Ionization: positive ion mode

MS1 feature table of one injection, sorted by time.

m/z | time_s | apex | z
101.938 | 1148 | 6.1e0 | -
101.964 | 1149 | 4.6e0 | -
101.054 | 1149 | 3.0e0 | -
115.960 | 1149 | 6.1e0 | -
142.984 | 1150 | 1.2e1 | -
131.978 | 1150 | 4.1e0 | -
107.958 | 1151 | 2.3e1 | -
101.054 | 1151 | 3.0e0 | -
154.963 | 1151 | 5.6e0 | -
111.981 | 1152 | 3.0e0 | -
118.946 | 1152 | 5.4e1 | -
117.941 | 1152 | 4.6e1 | -
391.292 | 1152 | 5.1e0 | -
156.961 | 1153 | 5.1e0 | -
129.966 | 1153 | 4.1e0 | -
143.964 | 1154 | 2.7e1 | -
111.030 | 1154 | 1.1e1 | -
128.043 | 1154 | 4.1e0 | -
158.969 | 1157 | 4.9e1 | -
118.950 | 1157 | 4.0e1 | -
265.883 | 1157 | 5.1e0 | -
102.094 | 1157 | 5.1e0 | -
195.920 | 1160 | 9.1e0 | -
186.964 | 1161 | 2.1e1 | -
145.933 | 1162 | 3.4e1 | -
163.950 | 1162 | 1.6e1 | -
111.964 | 1162 | 4.1e0 | -
135.950 | 1163 | 4.2e1 | -
159.970 | 1163 | 1.4e1 | -
102.103 | 1163 | 3.6e0 | -
107.956 | 1163 | 1.9e1 | -
130.974 | 1164 | 3.6e1 | -
114.080 | 1164 | 1.1e1 | -
156.966 | 1164 | 6.4e0 | -
158.967 | 1165 | 4.9e1 | -
128.039 | 1165 | 4.1e0 | -
115.960 | 1165 | 7.8e0 | -
100.936 | 1167 | 1.2e1 | -
